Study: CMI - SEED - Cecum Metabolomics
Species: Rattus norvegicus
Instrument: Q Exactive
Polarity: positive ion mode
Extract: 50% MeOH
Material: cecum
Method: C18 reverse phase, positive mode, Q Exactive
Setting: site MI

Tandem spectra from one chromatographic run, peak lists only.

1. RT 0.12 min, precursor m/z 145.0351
#ProductMz;Relative intensity [%]
122.0191;100
84.9597;15
121.9660;11
97.0076;9
126.9549;2

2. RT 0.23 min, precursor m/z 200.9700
#ProductMz;Relative intensity [%]
190.9885;100
200.9726;25
134.9986;24
162.9937;24
84.9597;23
172.9780;12
191.9894;11
153.0093;10
141.1021;7
102.9702;5
116.9882;4
163.9941;3
144.9830;3
84.0808;2

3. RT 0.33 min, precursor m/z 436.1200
#ProductMz;Relative intensity [%]
436.1210;100
114.0657;9
84.0809;7
317.0114;6
67.0078;5

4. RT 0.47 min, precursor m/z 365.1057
#ProductMz;Relative intensity [%]
365.1046;100
84.0810;10
286.8729;5
189.1136;5
158.1809;4
162.8267;4

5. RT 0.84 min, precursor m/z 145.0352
#ProductMz;Relative intensity [%]
122.0191;100
118.0650;27
84.9597;14
121.9666;7
97.0079;6
104.0089;3

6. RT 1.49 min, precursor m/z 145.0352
#ProductMz;Relative intensity [%]
122.0192;100
84.9598;13
97.0077;9
121.9660;8

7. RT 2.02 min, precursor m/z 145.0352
#ProductMz;Relative intensity [%]
122.0191;100
121.9662;13
84.9597;11
97.0075;8

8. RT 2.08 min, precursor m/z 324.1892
#ProductMz;Relative intensity [%]
324.1863;100
306.2067;14
130.9029;8
84.0809;7
258.0576;6
203.1314;6
60.9849;6
63.9114;5

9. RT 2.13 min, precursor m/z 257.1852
#ProductMz;Relative intensity [%]
257.1856;100
140.0682;36
250.0391;5
253.2957;4
227.8477;4
65.9971;3

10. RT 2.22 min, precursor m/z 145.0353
#ProductMz;Relative intensity [%]
122.0191;100
121.9662;16
84.9596;11
97.0075;9
62.9295;3

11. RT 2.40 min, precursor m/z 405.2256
#ProductMz;Relative intensity [%]
405.2234;100
387.2146;33
120.0808;11
285.8905;6
88.0454;6

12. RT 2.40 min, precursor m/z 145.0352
#ProductMz;Relative intensity [%]
122.0191;100
121.9660;12
97.0076;8
84.9596;7
104.0089;3
128.0499;3
62.9296;3

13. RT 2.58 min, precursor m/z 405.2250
#ProductMz;Relative intensity [%]
405.2248;100
387.2144;11
363.0741;2
86.0966;2
84.0807;1

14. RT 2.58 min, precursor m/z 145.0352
#ProductMz;Relative intensity [%]
122.0191;100
121.9659;17
97.0075;8
84.9596;7
103.9555;3
62.9294;3

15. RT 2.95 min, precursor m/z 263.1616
#ProductMz;Relative intensity [%]
263.1608;100
70.0653;35
240.0615;25
120.0807;11
208.9466;7

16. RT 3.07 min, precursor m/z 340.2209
#ProductMz;Relative intensity [%]
340.2214;100
310.2099;11
253.1881;9
219.8261;8
111.0063;7

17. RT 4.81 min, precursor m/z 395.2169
#ProductMz;Relative intensity [%]
395.2158;100
62.9820;35
255.2095;23
81.0701;7
216.9457;6

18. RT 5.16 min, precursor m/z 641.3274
#ProductMz;Relative intensity [%]
224.0657;100
337.1493;54
212.0654;36
315.1671;19
349.1496;10
225.0685;8
338.1529;5

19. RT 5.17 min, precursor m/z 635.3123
#ProductMz;Relative intensity [%]
349.1429;100
224.0604;25
367.1545;24
331.1362;18
350.1450;10
182.1485;6
242.0690;5
300.8246;5
97.0189;5
164.0709;5
91.0395;4

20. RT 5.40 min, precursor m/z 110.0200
#ProductMz;Relative intensity [%]
87.0041;100
67.0546;14
96.0093;13
77.9989;10
72.9372;6
81.0699;4
90.9476;3
88.0041;3

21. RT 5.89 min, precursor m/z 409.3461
#ProductMz;Relative intensity [%]
409.3495;100
95.0854;82
201.1638;48
109.1011;47
135.1167;44
107.0854;43
145.1011;42
159.1166;40
149.1323;39
175.1482;39
119.0854;38
133.1012;38
81.0700;37
147.1169;37

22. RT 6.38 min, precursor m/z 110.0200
#ProductMz;Relative intensity [%]
87.0040;100
96.0091;12
67.0545;10
77.9988;9
72.9373;6
81.0700;5
90.9476;3

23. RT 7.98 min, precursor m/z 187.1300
#ProductMz;Relative intensity [%]
88.0216;100
122.9645;53
83.0852;12
145.9804;11
166.9520;10
103.0307;9

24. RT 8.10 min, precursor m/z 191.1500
#ProductMz;Relative intensity [%]
191.1536;100
148.1118;74
174.1277;11
149.1156;5
96.0572;4

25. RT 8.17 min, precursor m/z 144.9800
#ProductMz;Relative intensity [%]
121.9660;100
62.9294;20
103.9555;14
144.9819;4

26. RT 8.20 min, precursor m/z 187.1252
#ProductMz;Relative intensity [%]
187.1229;100
88.0215;46
122.9645;32
123.9642;6
160.8528;5
118.9522;4
71.0362;4
60.9450;4

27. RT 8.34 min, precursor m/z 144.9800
#ProductMz;Relative intensity [%]
121.9660;100
62.9294;20
103.9555;13
144.9819;3

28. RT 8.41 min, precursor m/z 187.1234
#ProductMz;Relative intensity [%]
187.1228;100
88.0215;27
122.9642;18
83.0860;5
113.9950;5
68.9768;4
101.8859;4
104.0988;4
109.0367;4
73.0723;3

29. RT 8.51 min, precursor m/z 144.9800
#ProductMz;Relative intensity [%]
121.9660;100
62.9294;20
103.9555;14
144.9820;4

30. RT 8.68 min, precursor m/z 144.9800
#ProductMz;Relative intensity [%]
121.9660;100
62.9294;20
103.9554;14
144.9819;4
